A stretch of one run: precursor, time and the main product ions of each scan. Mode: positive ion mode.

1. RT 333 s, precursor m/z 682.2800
big peaks, > 20 %: 663.986 / 664.497 / 665.284
mid-size peaks, 5–20 %: 356.915 / 594.608 / 636.046 / 637.327 / 638.400 / 645.870 / 659.801

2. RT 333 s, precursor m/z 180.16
big peaks, > 20 %: 161.961
mid-size peaks, 5–20 %: 123.839 / 135.950 / 138.027 / 138.973 / 151.971 / 163.029 / 171.023
small peaks, ≤ 5 %: 102.038 / 152.986

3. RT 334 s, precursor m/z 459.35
big peaks, > 20 %: 441.067 / 442.032
mid-size peaks, 5–20 %: 397.319 / 398.122 / 414.210 / 415.252 / 416.322 / 423.180 / 424.049 / 450.509

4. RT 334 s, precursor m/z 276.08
big peaks, > 20 %: 231.119 / 232.149 / 257.097 / 258.075 / 259.043
mid-size peaks, 5–20 %: 202.045 / 216.141 / 230.042 / 243.993 / 248.021

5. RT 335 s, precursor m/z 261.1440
big peaks, > 20 %: 85.976 / 131.942 / 218.990 / 243.046 / 244.134
mid-size peaks, 5–20 %: 198.166 / 214.970 / 216.110 / 217.119 / 233.153

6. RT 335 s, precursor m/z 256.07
big peaks, > 20 %: 101.967 / 103.070 / 149.936 / 181.948 / 212.043 / 237.089 / 238.118 / 238.979
mid-size peaks, 5–20 %: 180.848 / 196.083

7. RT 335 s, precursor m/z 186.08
big peaks, > 20 %: 126.026 / 126.967 / 140.061 / 167.964
mid-size peaks, 5–20 %: 98.042 / 141.955 / 144.053 / 158.113 / 169.025
small peaks, ≤ 5 %: 114.023

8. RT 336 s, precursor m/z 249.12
big peaks, > 20 %: 249.124
mid-size peaks, 5–20 %: 203.010 / 231.006
small peaks, ≤ 5 %: 188.029 / 189.150 / 204.185 / 205.085 / 219.017 / 230.136 / 232.039

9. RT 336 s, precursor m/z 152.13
big peaks, > 20 %: 109.917 / 133.941 / 134.937
mid-size peaks, 5–20 %: 82.984 / 95.912 / 109.010 / 111.000 / 111.958 / 124.053 / 124.960

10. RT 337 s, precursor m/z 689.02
big peaks, > 20 %: 670.150 / 671.038
mid-size peaks, 5–20 %: 493.906 / 599.307 / 615.613 / 644.287 / 645.306 / 651.918 / 653.148 / 666.717

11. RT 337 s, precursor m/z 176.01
big peaks, > 20 %: 129.988 / 147.938 / 157.973 / 159.050
mid-size peaks, 5–20 %: 88.986 / 131.028 / 132.170 / 133.118 / 157.190 / 161.091

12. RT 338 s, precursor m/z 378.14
big peaks, > 20 %: 359.066 / 360.129 / 361.026
mid-size peaks, 5–20 %: 315.945 / 318.008 / 332.094 / 333.030 / 334.102 / 341.986 / 342.894

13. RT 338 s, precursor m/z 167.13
big peaks, > 20 %: 110.923 / 125.002 / 140.058 / 148.993
mid-size peaks, 5–20 %: 125.892 / 139.006 / 150.054
small peaks, ≤ 5 %: 121.006

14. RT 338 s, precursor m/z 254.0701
big peaks, > 20 %: 101.982 / 179.944 / 222.048 / 237.050
mid-size peaks, 5–20 %: 83.865 / 102.950 / 129.921 / 180.964 / 210.199 / 236.026

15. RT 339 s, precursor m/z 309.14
big peaks, > 20 %: 291.120 / 292.036
mid-size peaks, 5–20 %: 247.214 / 250.218 / 263.058 / 264.181 / 265.112 / 266.149 / 290.198
small peaks, ≤ 5 %: 248.213

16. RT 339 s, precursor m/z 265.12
big peaks, > 20 %: 221.092 / 247.156 / 248.076
mid-size peaks, 5–20 %: 204.060 / 205.030 / 219.029 / 223.110 / 237.204 / 256.017
small peaks, ≤ 5 %: 233.092

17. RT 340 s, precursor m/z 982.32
big peaks, > 20 %: 470.140 / 799.929 / 818.747 / 893.894 / 902.335 / 906.541 / 920.065 / 950.228 / 951.370 / 964.211

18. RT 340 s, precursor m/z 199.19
big peaks, > 20 %: 157.964 / 171.215 / 181.060
mid-size peaks, 5–20 %: 83.061 / 85.949 / 137.102 / 139.031 / 153.144 / 154.094 / 182.212

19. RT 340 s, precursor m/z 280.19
big peaks, > 20 %: 248.009 / 262.081 / 263.083
mid-size peaks, 5–20 %: 206.214 / 220.136 / 222.028 / 234.061 / 235.066 / 236.073 / 244.092

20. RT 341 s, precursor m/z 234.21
big peaks, > 20 %: 174.138
mid-size peaks, 5–20 %: 156.078 / 216.058

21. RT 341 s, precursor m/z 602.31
big peaks, > 20 %: 371.228 / 485.313 / 567.083 / 584.235 / 585.138
mid-size peaks, 5–20 %: 353.174 / 467.186 / 468.384 / 558.296 / 566.056

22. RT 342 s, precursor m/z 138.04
big peaks, > 20 %: 68.928 / 95.986 / 96.912 / 109.993 / 110.949 / 119.972 / 121.001
mid-size peaks, 5–20 %: 71.925 / 81.933 / 98.070

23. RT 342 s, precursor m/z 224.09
big peaks, > 20 %: 87.867 / 148.023 / 149.026 / 150.029 / 206.018
mid-size peaks, 5–20 %: 101.971 / 130.954 / 131.999 / 182.051 / 205.087

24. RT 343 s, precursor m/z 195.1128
big peaks, > 20 %: 151.032 / 177.067
mid-size peaks, 5–20 %: 107.983 / 133.003 / 134.901 / 138.114 / 149.114 / 151.910 / 153.014 / 178.064

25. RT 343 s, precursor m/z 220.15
big peaks, > 20 %: 115.980 / 202.059
mid-size peaks, 5–20 %: 98.055 / 178.017 / 192.146 / 203.041
small peaks, ≤ 5 %: 164.009 / 174.023 / 176.000 / 177.064

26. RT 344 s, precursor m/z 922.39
big peaks, > 20 %: 719.148
mid-size peaks, 5–20 %: 391.180 / 630.159
small peaks, ≤ 5 %: 445.258 / 534.397 / 701.493 / 718.629 / 878.656 / 885.907 / 904.543

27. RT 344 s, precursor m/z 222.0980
big peaks, > 20 %: 87.945 / 147.977 / 204.080
mid-size peaks, 5–20 %: 130.017 / 179.971
small peaks, ≤ 5 %: 101.959 / 116.010 / 146.956 / 158.040 / 162.000

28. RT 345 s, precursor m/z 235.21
big peaks, > 20 %: 174.123 / 175.060 / 217.050
mid-size peaks, 5–20 %: 157.087 / 179.041
small peaks, ≤ 5 %: 156.075 / 189.022 / 191.116 / 193.161 / 207.101

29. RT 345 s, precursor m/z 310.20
big peaks, > 20 %: 266.139 / 292.104
mid-size peaks, 5–20 %: 123.938 / 184.062 / 248.122 / 250.225 / 264.160 / 282.224 / 293.109
small peaks, ≤ 5 %: 275.152

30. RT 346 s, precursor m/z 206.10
big peaks, > 20 %: 188.038 / 189.035
mid-size peaks, 5–20 %: 160.036 / 164.028 / 178.050
small peaks, ≤ 5 %: 191.080

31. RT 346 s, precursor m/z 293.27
big peaks, > 20 %: 128.051 / 275.087
mid-size peaks, 5–20 %: 130.061 / 246.970 / 276.037
small peaks, ≤ 5 %: 231.119 / 248.087 / 249.032 / 263.051 / 265.051

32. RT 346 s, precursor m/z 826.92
big peaks, > 20 %: 242.218 / 776.010 / 782.081 / 788.372 / 801.504 / 808.113 / 809.109
mid-size peaks, 5–20 %: 748.438 / 755.257 / 781.073

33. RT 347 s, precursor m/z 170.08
big peaks, > 20 %: 124.016 / 127.951 / 152.013
mid-size peaks, 5–20 %: 109.982 / 110.897 / 112.046 / 141.915 / 153.018 / 160.998
small peaks, ≤ 5 %: 126.148

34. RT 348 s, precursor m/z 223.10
big peaks, > 20 %: 87.992 / 148.053
mid-size peaks, 5–20 %: 129.995 / 149.033 / 179.970 / 204.059 / 205.047
small peaks, ≤ 5 %: 102.004 / 116.028 / 162.039

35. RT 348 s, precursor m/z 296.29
big peaks, > 20 %: 130.111 / 131.052 / 278.092
mid-size peaks, 5–20 %: 279.114
small peaks, ≤ 5 %: 128.166 / 129.046 / 236.179 / 250.014 / 252.204

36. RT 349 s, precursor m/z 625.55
big peaks, > 20 %: 589.329 / 607.079 / 608.174
mid-size peaks, 5–20 %: 563.147 / 567.515 / 572.403 / 581.248 / 590.111 / 593.614 / 603.334

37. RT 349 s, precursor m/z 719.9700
big peaks, > 20 %: 652.916 / 657.023 / 676.116 / 701.349 / 702.042 / 702.980
mid-size peaks, 5–20 %: 631.964 / 675.247 / 684.505 / 703.536

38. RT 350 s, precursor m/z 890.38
big peaks, > 20 %: 379.206 / 709.559 / 844.241 / 850.312 / 859.314 / 871.851
mid-size peaks, 5–20 %: 509.070 / 559.090 / 760.343 / 812.210

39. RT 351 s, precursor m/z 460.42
big peaks, > 20 %: 416.173 / 424.974 / 442.103 / 443.053
mid-size peaks, 5–20 %: 398.195 / 399.049 / 407.060 / 414.208 / 417.303 / 444.163

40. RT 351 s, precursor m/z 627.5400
big peaks, > 20 %: 609.151 / 610.160
mid-size peaks, 5–20 %: 547.155 / 567.338 / 568.536 / 581.439 / 583.284 / 591.245 / 592.148
small peaks, ≤ 5 %: 530.477

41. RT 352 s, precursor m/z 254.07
big peaks, > 20 %: 101.968 / 179.929 / 236.078
mid-size peaks, 5–20 %: 83.868 / 130.040 / 161.936 / 212.043 / 235.067 / 254.073
small peaks, ≤ 5 %: 208.028

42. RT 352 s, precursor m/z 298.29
big peaks, > 20 %: 130.037 / 131.061 / 135.992 / 280.131
mid-size peaks, 5–20 %: 252.121 / 262.157 / 270.165 / 281.128
small peaks, ≤ 5 %: 186.173 / 266.099

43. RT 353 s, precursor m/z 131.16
big peaks, > 20 %: 73.939 / 74.936

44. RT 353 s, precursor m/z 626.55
big peaks, > 20 %: 564.230 / 590.715 / 608.014 / 609.028
mid-size peaks, 5–20 %: 536.240 / 565.898 / 582.225 / 583.037 / 590.157 / 594.075

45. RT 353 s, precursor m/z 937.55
big peaks, > 20 %: 838.696 / 919.124 / 919.869
mid-size peaks, 5–20 %: 595.234 / 749.918 / 752.236 / 893.391 / 894.160 / 900.800 / 901.866

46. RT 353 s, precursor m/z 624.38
big peaks, > 20 %: 606.092 / 607.139
mid-size peaks, 5–20 %: 441.236 / 544.251 / 561.915 / 578.382 / 580.207 / 581.302 / 588.128 / 588.690

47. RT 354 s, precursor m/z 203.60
big peaks, > 20 %: 126.002 / 129.953 / 157.031 / 161.079 / 161.988 / 175.017 / 176.162 / 185.024 / 186.042
mid-size peaks, 5–20 %: 171.129

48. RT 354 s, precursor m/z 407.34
big peaks, > 20 %: 363.125 / 389.085 / 390.187
mid-size peaks, 5–20 %: 345.063 / 346.224 / 361.025 / 362.101 / 364.233 / 371.095 / 389.669

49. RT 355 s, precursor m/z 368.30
big peaks, > 20 %: 130.097 / 350.059
mid-size peaks, 5–20 %: 322.172 / 351.129
small peaks, ≤ 5 %: 306.279 / 323.249 / 324.105 / 324.950 / 332.125 / 333.231

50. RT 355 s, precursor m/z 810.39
big peaks, > 20 %: 460.062 / 766.239 / 774.028 / 791.922
mid-size peaks, 5–20 %: 276.233 / 560.218 / 600.150 / 746.204 / 792.444 / 793.308

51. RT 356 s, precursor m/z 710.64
big peaks, > 20 %: 620.439 / 630.416 / 664.895 / 666.007 / 666.717 / 674.015 / 675.134 / 692.125 / 693.101 / 701.815

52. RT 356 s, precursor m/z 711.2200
big peaks, > 20 %: 692.987
mid-size peaks, 5–20 %: 477.193 / 595.614 / 623.906 / 631.286 / 649.416 / 665.157 / 666.048 / 675.549 / 699.236

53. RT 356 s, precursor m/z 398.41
big peaks, > 20 %: 380.101 / 381.112
mid-size peaks, 5–20 %: 336.215 / 352.034 / 353.167 / 354.169 / 355.163 / 361.914 / 362.952
small peaks, ≤ 5 %: 334.073

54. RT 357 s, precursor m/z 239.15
big peaks, > 20 %: 88.905 / 133.008 / 177.051 / 221.026
mid-size peaks, 5–20 %: 151.068 / 193.164 / 195.125
small peaks, ≤ 5 %: 180.154 / 211.096 / 222.147

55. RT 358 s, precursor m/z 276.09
big peaks, > 20 %: 258.110 / 259.090
mid-size peaks, 5–20 %: 202.121 / 216.005 / 230.063 / 231.181 / 232.069 / 234.051 / 248.175 / 257.202

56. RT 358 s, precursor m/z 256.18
big peaks, > 20 %: 238.106 / 239.120
mid-size peaks, 5–20 %: 101.999 / 150.088 / 181.973 / 196.001 / 210.120
small peaks, ≤ 5 %: 180.046 / 214.175 / 224.052

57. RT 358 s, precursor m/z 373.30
big peaks, > 20 %: 130.060 / 327.013 / 354.962 / 356.171
mid-size peaks, 5–20 %: 311.164 / 312.195 / 327.966 / 329.097 / 337.102 / 346.139

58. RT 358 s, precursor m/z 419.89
big peaks, > 20 %: 401.165 / 402.161 / 403.006
mid-size peaks, 5–20 %: 373.127 / 374.222 / 375.108 / 376.208 / 383.051 / 384.158 / 384.983

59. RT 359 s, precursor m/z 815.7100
big peaks, > 20 %: 539.188 / 589.833 / 664.218 / 740.804 / 751.129 / 753.845 / 780.173 / 797.038 / 797.670 / 806.278

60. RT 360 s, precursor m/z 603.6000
big peaks, > 20 %: 585.174 / 586.093
mid-size peaks, 5–20 %: 530.137 / 541.183 / 542.226 / 559.397 / 560.659 / 567.115 / 567.909 / 594.189

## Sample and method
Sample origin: Ircinia campana
Acquired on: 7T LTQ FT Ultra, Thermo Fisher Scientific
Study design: Dissolved organic matter in reef seawater was profiled to test how sponge metabolism changes its composition. Seawater entering (inhalant) and exiting (exhalent) two Caribbean sponge species was compared with off reef seawater.
Treatment: exhalent seawater
Material: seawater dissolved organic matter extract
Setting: near-shore hard bottom reef
Method: reverse phase LC, positive ESI, FT-ICR
Dataset: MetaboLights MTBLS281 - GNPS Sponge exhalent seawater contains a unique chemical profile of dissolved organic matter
